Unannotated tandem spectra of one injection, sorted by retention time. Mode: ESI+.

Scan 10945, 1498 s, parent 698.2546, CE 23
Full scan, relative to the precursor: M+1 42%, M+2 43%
abundant (>50%):
259.2203, 136.1084, 372.3759, 221.0845, 458.2290

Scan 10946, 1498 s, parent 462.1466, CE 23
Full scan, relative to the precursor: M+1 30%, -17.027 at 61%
abundant (>50%):
228.9659, 175.9579, 345.1126, 374.1107, 165.9652, 67.0544, 77.8957, 236.1815, 291.3006

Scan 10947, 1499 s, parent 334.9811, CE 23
abundant (>50%):
228.9659
less abundant (15-50%):
142.1043, 93.9556, 59.0731, 51.0082, 55.8934

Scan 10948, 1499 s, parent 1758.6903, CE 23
abundant (>50%):
202.0894, 682.9855, 981.0634, 401.7890, 322.0732, 1697.8473

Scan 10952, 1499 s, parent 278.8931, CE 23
abundant (>50%):
77.3907, 98.8037, 192.5082, 103.1620, 58.5771, 51.8771, 118.3808

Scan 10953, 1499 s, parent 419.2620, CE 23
abundant (>50%):
228.9695, 88.9783, 220.9353, 53.9782, 125.8561, 227.2805

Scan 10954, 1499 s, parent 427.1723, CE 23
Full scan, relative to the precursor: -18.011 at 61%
abundant (>50%):
427.1705
less abundant (15-50%):
88.9781, 60.0390, 293.7523, 337.2368

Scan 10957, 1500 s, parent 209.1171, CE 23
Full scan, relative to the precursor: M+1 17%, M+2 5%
abundant (>50%):
209.1172, 135.0804

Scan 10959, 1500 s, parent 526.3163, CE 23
abundant (>50%):
517.2242, 168.0181, 97.1295, 397.0323, 138.8477, 112.8875

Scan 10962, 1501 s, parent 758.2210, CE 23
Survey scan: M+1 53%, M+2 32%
abundant (>50%):
299.0617, 429.0884, 503.1078, 359.0284
less abundant (15-50%):
355.0697, 415.0367, 281.0511, 221.0846, 239.0953
low abundance (<15%):
149.0454, 758.2247, 341.0194, 80.9481, 225.0430, 167.0555, 295.1020, 228.9668, 520.3397, 749.6249, 79.8700, 107.9672

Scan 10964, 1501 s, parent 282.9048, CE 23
abundant (>50%):
202.0895, 160.1850, 210.7726
less abundant (15-50%):
250.2650, 93.9771, 72.9961

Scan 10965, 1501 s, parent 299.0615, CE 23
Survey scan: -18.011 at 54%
abundant (>50%):
225.1276, 202.0895
less abundant (15-50%):
268.3228, 240.1956

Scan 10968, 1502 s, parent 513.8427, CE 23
abundant (>50%):
202.0895, 504.0649, 217.8770
less abundant (15-50%):
65.9128, 198.2305, 204.9357

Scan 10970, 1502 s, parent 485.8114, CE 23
abundant (>50%):
270.1423, 54.0797, 118.1260, 72.9300, 245.1178, 280.7271, 182.8880, 276.7874, 90.1173

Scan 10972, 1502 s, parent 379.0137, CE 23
abundant (>50%):
145.9920, 195.0835, 333.6737, 132.1117

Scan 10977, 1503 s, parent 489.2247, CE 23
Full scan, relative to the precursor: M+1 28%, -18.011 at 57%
abundant (>50%):
489.2251
low abundance (<15%):
418.9943, 400.9848, 328.9688, 195.1210, 333.7146, 131.9396

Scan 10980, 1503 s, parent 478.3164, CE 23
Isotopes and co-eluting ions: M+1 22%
abundant (>50%):
228.9643, 144.8209, 188.8322, 105.8843

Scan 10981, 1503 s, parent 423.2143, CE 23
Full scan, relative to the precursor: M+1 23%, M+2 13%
abundant (>50%):
423.2142
low abundance (<15%):
65.0757, 98.8521, 178.1794

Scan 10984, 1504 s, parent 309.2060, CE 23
abundant (>50%):
62.9620, 60.8977, 63.9454, 189.1210

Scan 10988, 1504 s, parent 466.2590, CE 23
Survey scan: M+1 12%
abundant (>50%):
74.0157, 288.6883, 228.9686, 210.8579, 73.9604

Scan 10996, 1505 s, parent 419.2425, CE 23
abundant (>50%):
165.1731, 81.9208, 351.3803, 405.3776, 279.8737, 130.8485, 225.2338, 377.1920

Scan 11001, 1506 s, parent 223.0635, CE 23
abundant (>50%):
223.0636
less abundant (15-50%):
207.0322, 88.9784, 73.0417, 78.0835, 128.0328, 146.1348
low abundance (<15%):
124.9640, 60.0581

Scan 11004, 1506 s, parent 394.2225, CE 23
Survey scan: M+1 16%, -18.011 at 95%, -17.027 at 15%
abundant (>50%):
130.1998, 96.4859, 134.1992, 54.4458, 88.9784

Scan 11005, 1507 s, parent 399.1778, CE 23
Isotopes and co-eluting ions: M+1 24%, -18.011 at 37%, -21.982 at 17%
abundant (>50%):
399.1776
low abundance (<15%):
202.0896, 228.9668, 381.1581, 144.0643, 88.0596, 362.2839

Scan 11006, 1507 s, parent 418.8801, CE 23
abundant (>50%):
228.9585, 228.9741
less abundant (15-50%):
92.5122, 104.7491, 60.1285, 97.7650, 63.6546, 52.6368, 78.9233, 78.3777

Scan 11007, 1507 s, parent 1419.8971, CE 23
abundant (>50%):
228.9636, 856.1876, 790.5475, 804.9221, 227.0794

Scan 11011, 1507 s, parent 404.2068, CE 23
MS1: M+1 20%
abundant (>50%):
202.0775
less abundant (15-50%):
66.0899, 97.8671, 203.0816

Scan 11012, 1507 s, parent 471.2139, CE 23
abundant (>50%):
471.2148, 202.0781
low abundance (<15%):
242.0330, 277.7022, 98.0481, 142.9389, 452.8018, 258.1508, 114.8652, 214.1311, 101.9624

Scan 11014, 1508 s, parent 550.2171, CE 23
abundant (>50%):
202.0778
less abundant (15-50%):
203.0833, 64.0229, 141.8516, 82.0149, 169.9045, 388.0016, 200.0786

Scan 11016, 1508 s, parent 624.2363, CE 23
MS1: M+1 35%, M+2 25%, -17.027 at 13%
abundant (>50%):
202.0777
less abundant (15-50%):
228.9716, 523.1915, 451.2653, 285.8562, 458.8839, 486.4802, 487.9142, 544.2249, 347.4027, 437.4424
low abundance (<15%):
253.2955, 485.2378, 296.9053

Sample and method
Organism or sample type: Homo sapiens
MS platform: Thermo Orbitrap Exploris 240
Preparation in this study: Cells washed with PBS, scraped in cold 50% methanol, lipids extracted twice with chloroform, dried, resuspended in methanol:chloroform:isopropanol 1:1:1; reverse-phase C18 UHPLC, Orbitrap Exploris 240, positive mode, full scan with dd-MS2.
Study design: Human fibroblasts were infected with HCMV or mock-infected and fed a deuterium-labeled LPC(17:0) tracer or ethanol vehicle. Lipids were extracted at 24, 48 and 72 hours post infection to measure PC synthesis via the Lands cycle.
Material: cultured fibroblast cells
Strain: HFF-hTERT fibroblasts
Time: 48 hours post infection
Treatment: HCMV infection (TB40/E-GFP)
Title: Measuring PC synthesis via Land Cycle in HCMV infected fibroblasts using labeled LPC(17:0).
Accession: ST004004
